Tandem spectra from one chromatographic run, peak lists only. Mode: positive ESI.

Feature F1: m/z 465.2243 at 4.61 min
Product m/z	rel_int
70.068	1.00
72.083	0.10
84.047	0.07
84.083	0.36
86.099	0.18
102.094	0.07
110.074	0.26
129.106	0.78
130.068	0.07
136.079	0.09
147.080	0.21
188.075	0.22
205.102	0.20
215.144	0.12
227.108	0.06
229.160	0.23
230.119	0.10
233.134	0.07
244.135	0.78
244.171	0.08
245.138	0.07
261.061	0.06

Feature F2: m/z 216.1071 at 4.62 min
Product m/z	rel_int
70.067	0.13
84.083	0.03
98.978	0.04
118.068	0.30
143.076	0.03
144.084	0.21
146.063	1.00
147.066	0.11
170.064	0.07
188.075	0.48
189.078	0.07

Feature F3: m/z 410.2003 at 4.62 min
Product m/z	rel_int
70.067	1.00
72.083	0.12
73.049	0.08
84.047	0.09
84.083	0.40
86.099	0.23
91.060	0.08
110.074	0.30
116.074	0.05
120.084	0.07
129.106	0.62
130.068	0.06
136.079	0.09
147.080	0.13
188.075	0.21
205.102	0.19
215.144	0.06
229.160	0.21
230.119	0.10
244.135	0.56
244.171	0.08
245.138	0.06

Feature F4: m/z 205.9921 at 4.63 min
Product m/z	rel_int
70.067	0.08
98.978	0.07
118.068	0.17
136.079	0.03
144.084	0.19
146.063	1.00
147.066	0.10
170.063	0.07
188.074	0.58
189.078	0.07

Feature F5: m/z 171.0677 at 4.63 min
Product m/z	rel_int
70.067	0.13
84.083	0.03
91.057	0.04
98.978	0.35
114.951	0.04
118.068	0.22
132.084	0.03
144.084	0.20
146.063	1.00
147.067	0.10
159.095	0.06

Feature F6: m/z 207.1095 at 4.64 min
Product m/z	rel_int
70.067	0.17
84.083	0.03
86.099	0.04
98.978	0.11
118.068	0.20
136.079	0.04
144.084	0.19
146.063	1.00
147.066	0.10
170.064	0.06
188.074	0.60
189.078	0.07
197.132	0.03

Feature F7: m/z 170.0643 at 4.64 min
Product m/z	rel_int
70.067	0.16
72.083	0.03
84.083	0.03
86.099	0.04
98.978	0.54
114.951	0.04
118.068	0.16
132.084	0.03
132.961	0.04
136.079	0.04
144.084	0.20
146.063	1.00
147.066	0.10
159.000	0.04
159.095	0.07
170.064	0.06

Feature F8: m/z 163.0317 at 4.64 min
Product m/z	rel_int
70.067	0.18
72.083	0.04
84.083	0.04
86.099	0.05
98.978	0.71
114.950	0.05
118.068	0.16
132.084	0.05
132.961	0.06
136.079	0.04
144.084	0.20
146.063	1.00
147.066	0.09
159.000	0.05
159.095	0.07

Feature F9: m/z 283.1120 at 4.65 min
Product m/z	rel_int
70.067	1.00
71.071	0.05
72.083	0.08
84.047	0.05
84.083	0.20
86.099	0.15
98.063	0.11
102.094	0.10
107.052	0.17
110.074	0.19
120.084	0.09
129.105	0.16
136.079	0.51
137.082	0.05
155.085	0.09
188.075	0.05
205.102	0.09
229.160	0.04
244.134	0.08
245.133	0.05
261.129	0.36
262.132	0.06

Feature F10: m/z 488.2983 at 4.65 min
Product m/z	rel_int
70.067	1.00
72.083	0.08
84.047	0.07
84.083	0.32
86.099	0.17
102.094	0.15
110.074	0.27
129.105	0.54
136.079	0.08
147.080	0.16
183.154	0.05
188.075	0.10
205.102	0.09
215.144	0.07
227.108	0.05
229.160	0.25
230.119	0.11
233.134	0.05
244.135	0.58
244.171	0.09
245.138	0.06
261.129	0.04

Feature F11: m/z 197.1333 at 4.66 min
Product m/z	rel_int
70.067	0.33
72.083	0.06
84.083	0.05
86.099	0.08
98.978	0.39
102.094	0.04
116.989	0.03
118.068	0.15
129.105	0.03
132.961	0.09
136.078	0.11
144.084	0.20
146.063	1.00
147.066	0.10
159.000	0.03
163.021	0.04
170.063	0.07
188.074	0.63
189.078	0.08
191.975	0.03
197.132	0.12

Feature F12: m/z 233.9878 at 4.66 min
Product m/z	rel_int
70.067	1.00
72.083	0.12
84.047	0.06
84.083	0.16
86.099	0.22
98.063	0.09
98.978	0.07
102.094	0.13
107.052	0.10
110.074	0.12
120.084	0.08
129.105	0.12
132.961	0.08
136.079	0.45
144.084	0.09
146.063	0.33
155.085	0.09
158.063	0.06
188.075	0.36
191.976	0.05
197.133	0.17
205.102	0.08

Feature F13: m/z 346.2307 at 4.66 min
Product m/z	rel_int
70.067	1.00
72.083	0.13
84.047	0.08
84.083	0.47
86.099	0.24
102.094	0.11
110.074	0.43
115.090	0.07
116.074	0.06
120.084	0.09
129.105	0.35
130.068	0.06
130.089	0.06
147.116	0.07
217.139	0.08
229.160	0.12
230.119	0.08
244.135	0.19
244.171	0.09
245.134	0.15
304.184	0.10
324.153	0.06

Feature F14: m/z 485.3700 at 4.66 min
Product m/z	rel_int
70.068	1.00
72.083	0.09
84.047	0.07
84.083	0.32
86.099	0.18
102.094	0.19
110.074	0.29
129.106	0.43
136.065	0.05
136.079	0.08
147.080	0.13
183.154	0.05
188.075	0.05
215.144	0.05
229.160	0.25
230.119	0.12
233.134	0.05
244.135	0.51
244.171	0.08
245.138	0.05
261.129	0.05
485.370	0.06

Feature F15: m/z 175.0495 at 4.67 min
Product m/z	rel_int
70.067	0.37
72.083	0.07
84.083	0.06
86.099	0.09
98.978	1.00
101.011	0.04
102.094	0.05
116.989	0.08
118.068	0.12
129.105	0.04
132.961	0.15
136.079	0.12
144.084	0.16
146.063	0.75
147.066	0.07
149.026	0.04
155.085	0.05
159.000	0.10
159.095	0.05
163.021	0.06
170.063	0.04

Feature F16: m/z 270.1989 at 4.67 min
Product m/z	rel_int
70.067	1.00
71.071	0.04
72.083	0.07
84.047	0.04
84.083	0.19
86.099	0.16
98.063	0.11
102.094	0.17
107.052	0.18
110.074	0.20
120.084	0.10
123.120	0.05
129.105	0.14
136.079	0.55
137.082	0.05
155.085	0.10
233.133	0.04
244.134	0.05
244.171	0.04
245.133	0.07
261.129	0.46
262.132	0.07

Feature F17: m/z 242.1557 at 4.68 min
Product m/z	rel_int
70.067	1.00
71.071	0.04
72.083	0.07
84.047	0.06
84.083	0.18
86.099	0.20
98.063	0.08
98.978	0.04
102.094	0.18
107.052	0.12
110.074	0.14
120.084	0.09
123.120	0.05
129.105	0.12
132.961	0.05
136.079	0.47
144.084	0.05
146.063	0.16
155.085	0.09
158.063	0.05
181.101	0.05
188.075	0.18

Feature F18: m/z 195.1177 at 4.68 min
Product m/z	rel_int
70.067	0.78
72.083	0.13
84.083	0.12
86.099	0.19
98.978	0.94
102.094	0.12
110.074	0.07
116.988	0.13
118.068	0.15
129.105	0.09
132.961	0.22
136.078	0.27
144.084	0.21
146.063	1.00
147.066	0.09
155.084	0.07
159.000	0.08
163.021	0.09
170.063	0.06
188.074	0.65
189.078	0.08
191.975	0.07

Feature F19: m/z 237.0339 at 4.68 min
Product m/z	rel_int
70.067	1.00
71.071	0.05
72.083	0.10
84.047	0.06
84.083	0.16
86.099	0.20
98.063	0.08
98.978	0.05
102.094	0.16
107.052	0.11
110.074	0.13
120.084	0.09
123.120	0.05
129.105	0.13
132.961	0.07
136.079	0.48
146.063	0.13
155.085	0.09
158.063	0.05
181.101	0.05
188.075	0.14
197.133	0.12

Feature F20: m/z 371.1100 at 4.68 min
Product m/z	rel_int
56.052	0.05
70.067	1.00
71.071	0.04
72.083	0.10
84.047	0.08
84.083	0.46
86.099	0.18
102.094	0.10
110.074	0.43
115.090	0.06
116.074	0.06
120.084	0.08
129.105	0.30
130.068	0.05
130.089	0.05
136.079	0.05
147.116	0.07
229.160	0.13
230.119	0.08
244.135	0.15
244.171	0.10
317.088	0.04

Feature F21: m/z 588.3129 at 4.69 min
Product m/z	rel_int
70.068	1.00
72.083	0.07
84.047	0.05
84.083	0.28
86.099	0.15
104.056	0.11
110.074	0.26
129.106	0.47
136.079	0.07
147.080	0.09
169.138	0.06
183.154	0.08
185.097	0.06
187.112	0.08
197.133	0.06
229.160	0.34
244.135	0.32
244.171	0.08
261.130	0.06
264.138	0.05
283.112	0.08
285.126	0.08

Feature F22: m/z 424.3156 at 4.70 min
Product m/z	rel_int
70.068	1.00
72.083	0.10
73.049	0.05
84.047	0.10
84.083	0.40
86.099	0.21
91.060	0.07
102.094	0.12
110.074	0.36
115.090	0.04
116.074	0.04
120.084	0.07
129.106	0.37
136.079	0.07
147.080	0.08
147.116	0.06
183.154	0.05
229.160	0.19
230.119	0.13
244.135	0.25
244.171	0.09
261.130	0.05

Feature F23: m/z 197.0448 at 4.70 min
Product m/z	rel_int
70.067	1.00
72.083	0.16
84.083	0.15
86.099	0.23
98.978	0.86
102.094	0.14
110.074	0.09
116.989	0.22
118.068	0.13
120.083	0.08
129.105	0.12
132.961	0.26
136.079	0.36
144.084	0.18
146.063	0.81
147.066	0.07
150.972	0.08
155.085	0.08
163.021	0.11
188.074	0.53
191.975	0.10
195.117	0.08

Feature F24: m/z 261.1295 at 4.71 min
Product m/z	rel_int
70.067	1.00
72.083	0.06
84.047	0.06
84.083	0.19
86.099	0.19
98.063	0.09
102.094	0.18
107.052	0.15
110.074	0.18
120.084	0.11
123.120	0.05
129.105	0.16
136.079	0.55
155.085	0.11
181.101	0.06
229.160	0.07
230.119	0.06
233.134	0.06
244.135	0.06
244.171	0.07
245.134	0.10
261.129	0.68

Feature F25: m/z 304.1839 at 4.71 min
Product m/z	rel_int
70.067	1.00
71.071	0.04
72.083	0.07
84.047	0.05
84.083	0.19
86.099	0.12
98.063	0.13
102.094	0.06
107.052	0.21
110.074	0.23
120.084	0.08
129.105	0.13
136.079	0.51
154.077	0.04
155.085	0.09
229.160	0.04
230.119	0.03
233.134	0.03
245.134	0.06
261.129	0.26
285.141	0.06
304.183	0.06

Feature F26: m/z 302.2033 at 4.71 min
Product m/z	rel_int
70.067	1.00
71.071	0.03
72.083	0.06
84.047	0.05
84.083	0.19
86.099	0.12
98.063	0.12
102.094	0.05
107.052	0.20
110.074	0.23
120.084	0.08
129.105	0.13
136.079	0.52
154.077	0.05
155.085	0.10
229.160	0.04
230.118	0.04
233.133	0.03
244.135	0.04
245.134	0.07
261.129	0.30
285.140	0.08

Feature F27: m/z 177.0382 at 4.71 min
Product m/z	rel_int
70.067	0.55
72.083	0.10
84.047	0.03
84.083	0.08
86.099	0.13
98.978	1.00
101.011	0.04
102.094	0.06
110.074	0.03
116.989	0.15
118.068	0.04
129.105	0.05
132.961	0.16
136.079	0.14
144.084	0.07
146.063	0.28
149.027	0.04
150.972	0.04
155.085	0.05
159.000	0.08
163.022	0.06

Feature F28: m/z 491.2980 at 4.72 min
Product m/z	rel_int
70.068	1.00
71.071	0.04
72.083	0.08
84.047	0.07
84.083	0.35
86.099	0.19
102.094	0.17
104.056	0.05
110.074	0.30
120.084	0.04
129.106	0.35
136.065	0.05
136.079	0.08
147.080	0.08
183.154	0.05
229.160	0.29
230.119	0.17
231.131	0.04
244.135	0.28
244.171	0.09
283.112	0.04
485.370	0.08

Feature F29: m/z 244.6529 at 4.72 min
Product m/z	rel_int
70.067	1.00
71.071	0.04
72.083	0.06
84.047	0.06
84.083	0.19
86.099	0.21
98.063	0.08
98.978	0.04
102.094	0.17
107.052	0.12
110.074	0.15
120.084	0.09
123.120	0.05
129.105	0.13
132.961	0.06
136.079	0.44
146.063	0.04
147.116	0.04
155.085	0.08
158.063	0.06
181.101	0.06
233.133	0.04

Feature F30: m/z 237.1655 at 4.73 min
Product m/z	rel_int
70.067	1.00
71.071	0.04
72.083	0.09
84.047	0.06
84.083	0.17
86.099	0.21
98.063	0.08
98.978	0.05
102.094	0.15
107.052	0.11
110.074	0.13
120.084	0.08
129.105	0.13
132.961	0.06
136.079	0.45
146.063	0.05
155.085	0.09
158.063	0.05
181.101	0.06
188.075	0.05
197.133	0.08
233.133	0.05

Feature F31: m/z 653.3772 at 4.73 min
Product m/z	rel_int
70.068	1.00
72.083	0.09
84.083	0.27
86.099	0.15
110.074	0.27
120.084	0.07
129.106	0.50
136.065	0.08
136.079	0.10
147.080	0.15
169.138	0.11
183.154	0.08
197.133	0.09
244.135	0.54
244.171	0.09
245.138	0.07
261.130	0.08
264.138	0.14
283.112	0.21
298.124	0.08
317.088	0.07
428.224	0.07

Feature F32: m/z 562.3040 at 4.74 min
Product m/z	rel_int
70.068	1.00
72.083	0.07
84.083	0.26
86.099	0.12
102.094	0.05
104.056	0.09
110.074	0.27
120.084	0.05
129.106	0.31
136.079	0.09
147.080	0.08
147.116	0.06
183.154	0.06
185.097	0.05
226.160	0.05
229.160	0.39
230.164	0.05
244.135	0.32
244.171	0.16
245.119	0.05
261.130	0.05
283.112	0.08

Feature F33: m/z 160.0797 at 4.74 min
Product m/z	rel_int
70.067	0.27
72.083	0.05
84.083	0.04
86.099	0.07
98.978	1.00
101.011	0.04
102.094	0.04
116.989	0.16
129.105	0.04
132.961	0.14
136.079	0.09
144.084	0.05
146.063	0.12
149.026	0.04
155.085	0.04

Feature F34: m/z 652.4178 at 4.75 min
Product m/z	rel_int
70.068	1.00
72.083	0.09
84.047	0.06
84.083	0.29
86.099	0.18
110.074	0.28
120.084	0.07
129.106	0.41
136.065	0.09
136.079	0.11
147.080	0.14
152.061	0.07
169.138	0.09
183.154	0.09
197.133	0.08
244.135	0.53
244.171	0.09
261.130	0.09
264.138	0.16
283.112	0.22
298.124	0.08
317.089	0.07

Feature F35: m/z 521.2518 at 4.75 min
Product m/z	rel_int
70.068	1.00
72.083	0.09
84.047	0.07
84.083	0.37
86.099	0.16
102.094	0.17
104.056	0.05
110.074	0.35
120.084	0.04
129.106	0.31
136.065	0.07
136.079	0.09
147.080	0.07
147.116	0.04
183.154	0.06
211.149	0.04
229.160	0.34
244.135	0.28
244.171	0.13
261.130	0.05
283.112	0.07
485.370	0.08

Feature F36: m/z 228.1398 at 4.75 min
Product m/z	rel_int
70.067	1.00
71.071	0.05
72.083	0.11
84.047	0.05
84.083	0.15
86.099	0.21
98.063	0.08
98.978	0.13
102.094	0.13
107.052	0.08
110.074	0.08
120.084	0.07
129.105	0.12
132.961	0.10
136.079	0.40
155.085	0.08
158.063	0.05
169.137	0.05
181.101	0.06
191.976	0.05
195.117	0.05
197.133	0.20

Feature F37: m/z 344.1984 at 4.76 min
Product m/z	rel_int
70.068	1.00
72.083	0.10
84.047	0.08
84.083	0.41
86.099	0.23
102.094	0.10
110.074	0.40
115.090	0.06
116.074	0.05
120.084	0.07
129.106	0.29
130.090	0.05
136.079	0.05
147.116	0.07
217.139	0.05
229.160	0.14
230.119	0.19
244.135	0.11
244.171	0.11
245.135	0.06
261.129	0.06
284.146	0.05

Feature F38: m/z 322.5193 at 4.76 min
Product m/z	rel_int
70.067	1.00
72.083	0.12
84.047	0.09
84.083	0.42
86.099	0.26
102.094	0.08
110.074	0.41
115.090	0.06
116.074	0.06
120.084	0.10
129.105	0.29
130.068	0.05
130.089	0.05
136.079	0.05
147.080	0.04
147.116	0.06
229.160	0.11
230.119	0.18
244.135	0.10
244.171	0.08
245.135	0.04
261.129	0.06

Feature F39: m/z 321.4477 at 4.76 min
Product m/z	rel_int
70.067	1.00
72.083	0.12
84.047	0.10
84.083	0.42
86.099	0.26
102.094	0.07
110.074	0.41
115.090	0.06
116.074	0.06
120.084	0.11
129.105	0.30
130.068	0.05
130.089	0.05
136.079	0.05
147.080	0.05
147.116	0.07
229.160	0.11
230.119	0.18
244.135	0.09
244.171	0.09
245.134	0.05
261.129	0.06

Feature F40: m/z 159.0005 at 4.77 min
Product m/z	rel_int
70.067	0.32
72.083	0.06
84.083	0.05
86.099	0.08
98.978	1.00
101.011	0.04
102.094	0.03
116.988	0.20
129.105	0.04
132.961	0.14
136.078	0.10
144.084	0.04
146.063	0.08
149.026	0.04
155.085	0.04
159.000	0.13

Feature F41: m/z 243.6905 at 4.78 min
Product m/z	rel_int
70.067	1.00
71.071	0.05
72.083	0.05
84.047	0.06
84.083	0.18
86.099	0.20
98.063	0.07
102.094	0.12
107.052	0.11
110.074	0.11
120.084	0.09
123.120	0.04
129.105	0.13
132.961	0.05
136.079	0.45
137.082	0.04
147.116	0.05
155.085	0.09
158.063	0.05
181.101	0.07
230.118	0.06
233.133	0.04

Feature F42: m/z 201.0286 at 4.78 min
Product m/z	rel_int
70.067	1.00
72.083	0.14
84.083	0.14
86.099	0.21
98.063	0.06
98.978	0.59
102.094	0.08
107.052	0.06
110.074	0.06
116.989	0.14
120.084	0.06
129.105	0.09
132.961	0.17
136.079	0.31
146.063	0.14
155.085	0.07
163.022	0.06
181.101	0.06
188.075	0.09
191.976	0.07
195.117	0.07
197.133	0.29

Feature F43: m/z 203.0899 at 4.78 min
Product m/z	rel_int
70.067	1.00
72.083	0.14
84.047	0.05
84.083	0.13
86.099	0.20
98.063	0.06
98.978	0.47
102.094	0.07
107.052	0.05
110.074	0.05
116.989	0.10
120.084	0.06
129.105	0.09
132.961	0.16
136.079	0.30
146.063	0.11
155.085	0.06
163.022	0.05
181.101	0.05
188.075	0.06
191.976	0.05
197.133	0.23

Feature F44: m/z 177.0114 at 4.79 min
Product m/z	rel_int
70.067	0.55
72.083	0.09
84.083	0.08
86.099	0.13
98.978	1.00
101.011	0.04
102.094	0.04
116.988	0.18
120.083	0.04
129.105	0.06
132.961	0.17
136.078	0.17
144.084	0.04
146.063	0.09
149.026	0.04
150.972	0.05
155.085	0.06
158.063	0.03
159.000	0.10
163.021	0.08
169.137	0.04
173.964	0.04

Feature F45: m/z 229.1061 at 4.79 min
Product m/z	rel_int
70.067	1.00
71.071	0.04
72.083	0.13
84.047	0.05
84.083	0.14
86.099	0.19
98.063	0.09
98.978	0.13
102.094	0.07
107.052	0.08
110.074	0.08
120.084	0.07
129.105	0.11
132.961	0.09
136.079	0.37
155.085	0.08
158.063	0.05
169.137	0.07
181.101	0.06
191.976	0.05
195.117	0.07
197.133	0.32

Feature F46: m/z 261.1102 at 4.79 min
Product m/z	rel_int
70.068	1.00
71.071	0.04
72.083	0.05
84.047	0.06
84.083	0.18
86.099	0.19
98.063	0.08
102.094	0.07
107.052	0.14
110.074	0.13
120.084	0.08
129.105	0.13
136.079	0.49
137.082	0.04
147.116	0.04
155.085	0.10
181.102	0.07
229.160	0.06
230.119	0.11
233.134	0.06
244.135	0.06
244.171	0.06

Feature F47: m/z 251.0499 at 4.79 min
Product m/z	rel_int
70.067	1.00
71.071	0.05
72.083	0.05
84.047	0.06
84.083	0.17
86.099	0.19
98.063	0.08
102.094	0.06
107.052	0.12
110.074	0.12
120.084	0.08
129.105	0.12
136.079	0.46
137.082	0.04
147.116	0.04
155.085	0.08
158.063	0.05
181.101	0.06
229.160	0.04
230.118	0.07
233.133	0.04
244.171	0.05

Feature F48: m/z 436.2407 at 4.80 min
Product m/z	rel_int
70.067	1.00
71.071	0.04
72.083	0.09
84.047	0.09
84.083	0.36
86.099	0.22
101.074	0.04
102.094	0.04
110.074	0.40
120.084	0.06
129.105	0.30
136.065	0.04
136.079	0.06
147.080	0.06
147.116	0.06
183.154	0.04
229.160	0.19
230.119	0.33
231.129	0.04
244.135	0.17
244.171	0.10
261.129	0.04

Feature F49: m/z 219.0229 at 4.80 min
Product m/z	rel_int
70.067	1.00
71.071	0.04
72.083	0.12
84.047	0.05
84.083	0.14
86.099	0.18
98.063	0.07
98.978	0.16
107.052	0.07
110.074	0.06
120.084	0.05
129.105	0.09
132.961	0.09
136.079	0.31
146.063	0.08
155.085	0.06
158.064	0.04
169.137	0.05
181.101	0.05
191.976	0.04
195.117	0.05
197.133	0.22

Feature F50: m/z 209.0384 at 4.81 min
Product m/z	rel_int
70.067	1.00
72.083	0.13
84.083	0.13
86.099	0.19
98.063	0.07
98.978	0.34
107.052	0.06
110.074	0.06
116.989	0.09
120.084	0.06
129.105	0.10
132.961	0.15
136.079	0.33
146.063	0.09
155.085	0.07
158.063	0.05
163.022	0.05
169.137	0.06
181.101	0.06
191.976	0.06
195.117	0.07
197.133	0.30

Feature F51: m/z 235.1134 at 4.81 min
Product m/z	rel_int
70.067	1.00
71.071	0.04
72.083	0.10
84.047	0.06
84.083	0.14
86.099	0.18
98.063	0.08
98.978	0.04
102.094	0.03
107.052	0.09
110.074	0.09
120.084	0.07
129.105	0.10
132.961	0.04
136.079	0.37
147.116	0.03
155.085	0.07
158.063	0.05
169.137	0.04
181.101	0.05
197.133	0.16
230.118	0.05

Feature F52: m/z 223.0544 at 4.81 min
Product m/z	rel_int
70.067	1.00
71.071	0.04
72.083	0.11
84.047	0.05
84.083	0.14
86.099	0.19
98.062	0.08
98.978	0.14
107.052	0.08
110.074	0.07
120.083	0.07
129.105	0.10
132.961	0.09
136.079	0.35
146.063	0.07
155.085	0.07
158.063	0.05
169.137	0.05
181.101	0.06
191.975	0.05
195.117	0.06
197.133	0.24

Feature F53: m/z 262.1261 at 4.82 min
Product m/z	rel_int
70.067	1.00
71.071	0.04
72.083	0.05
84.047	0.06
84.083	0.18
86.099	0.19
98.063	0.08
102.094	0.03
107.052	0.13
110.074	0.12
120.084	0.08
129.105	0.12
136.079	0.45
137.082	0.04
147.116	0.04
155.085	0.08
181.101	0.06
229.160	0.04
230.118	0.07
233.133	0.04
244.134	0.04
244.171	0.05

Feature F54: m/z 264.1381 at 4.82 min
Product m/z	rel_int
70.067	1.00
71.071	0.05
72.083	0.05
84.047	0.06
84.083	0.17
86.099	0.18
98.063	0.08
107.052	0.12
110.074	0.11
120.084	0.07
129.105	0.11
136.079	0.42
137.082	0.03
147.116	0.04
155.085	0.07
181.101	0.05
230.118	0.05
244.134	0.03
244.171	0.03
261.129	0.32
262.132	0.05

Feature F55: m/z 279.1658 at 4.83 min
Product m/z	rel_int
70.067	1.00
71.071	0.04
72.083	0.05
84.047	0.05
84.083	0.19
86.099	0.15
98.063	0.08
107.052	0.13
110.074	0.12
120.084	0.07
129.105	0.11
136.079	0.39
137.082	0.03
147.116	0.03
155.085	0.07
230.119	0.06
244.171	0.03
261.129	0.24
262.133	0.04

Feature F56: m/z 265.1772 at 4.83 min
Product m/z	rel_int
70.067	1.00
71.071	0.04
72.083	0.05
84.047	0.06
84.083	0.18
86.099	0.17
98.063	0.08
107.052	0.14
110.074	0.12
120.084	0.09
129.105	0.13
136.079	0.43
137.082	0.04
147.116	0.04
155.085	0.08
181.101	0.04
229.159	0.04
230.118	0.06
244.134	0.04
244.171	0.04
261.129	0.38
262.132	0.06

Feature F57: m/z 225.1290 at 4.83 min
Product m/z	rel_int
70.067	1.00
71.071	0.05
72.083	0.12
84.047	0.05
84.083	0.14
86.099	0.18
98.063	0.08
98.978	0.12
107.052	0.08
110.074	0.07
120.084	0.07
129.105	0.10
132.961	0.08
136.079	0.35
147.116	0.04
155.085	0.07
158.063	0.05
169.137	0.06
181.101	0.06
191.976	0.04
195.117	0.07
197.133	0.26

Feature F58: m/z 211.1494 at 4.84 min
Product m/z	rel_int
70.067	1.00
72.083	0.14
84.083	0.14
86.099	0.20
98.062	0.07
98.978	0.33
107.052	0.06
110.074	0.07
116.989	0.09
120.083	0.07
129.105	0.10
132.961	0.14
136.078	0.33
146.063	0.07
155.085	0.08
158.063	0.07
163.021	0.06
169.137	0.08
181.101	0.09
191.975	0.07
195.117	0.09
197.132	0.39

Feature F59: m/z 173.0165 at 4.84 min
Product m/z	rel_int
70.067	0.54
72.083	0.10
84.083	0.08
86.099	0.12
98.978	1.00
101.011	0.04
116.989	0.20
120.083	0.04
129.105	0.07
132.961	0.17
136.078	0.16
144.084	0.06
146.063	0.06
149.026	0.04
150.972	0.04
155.085	0.06
158.063	0.04
159.000	0.12
163.021	0.08
169.137	0.04

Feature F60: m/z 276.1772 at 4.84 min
Product m/z	rel_int
70.067	1.00
71.071	0.04
72.083	0.05
84.047	0.05
84.083	0.18
86.099	0.15
98.063	0.08
107.052	0.14
110.074	0.13
120.084	0.08
129.105	0.12
130.089	0.03
136.079	0.43
147.116	0.04
155.085	0.08
229.160	0.04
230.118	0.06
233.133	0.03
244.134	0.04
244.171	0.05
261.129	0.35
262.132	0.05

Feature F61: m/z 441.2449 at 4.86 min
Product m/z	rel_int
70.067	1.00
71.071	0.04
72.083	0.08
84.047	0.09
84.083	0.36
86.099	0.21
101.074	0.04
110.074	0.42
115.090	0.04
120.084	0.07
129.105	0.27
130.053	0.04
136.079	0.05
147.080	0.06
147.116	0.06
183.154	0.04
227.108	0.04
229.160	0.17
230.119	0.18
231.130	0.05
244.135	0.15
244.171	0.11

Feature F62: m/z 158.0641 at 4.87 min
Product m/z	rel_int
70.067	0.40
72.083	0.08
84.083	0.05
86.099	0.09
98.978	1.00
101.011	0.04
116.989	0.14
129.105	0.04
132.961	0.12
136.079	0.09
144.084	0.03
146.063	0.03
149.026	0.03
155.085	0.03

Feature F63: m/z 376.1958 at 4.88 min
Product m/z	rel_int
70.067	1.00
71.071	0.04
72.083	0.08
84.047	0.08
84.083	0.37
86.099	0.20
110.074	0.42
115.090	0.05
116.074	0.05
120.084	0.07
129.105	0.25
130.089	0.04
136.079	0.04
147.080	0.06
147.116	0.06
217.138	0.04
229.160	0.13
230.119	0.12
231.130	0.04
244.135	0.11
244.171	0.11
317.088	0.04

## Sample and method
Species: Buttiauxella noackiae
Instrument: Q Exactive
Preparation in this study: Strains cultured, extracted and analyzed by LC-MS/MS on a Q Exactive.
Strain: NSW 11
Dataset: Tiny Earth JGI strains Batch 1
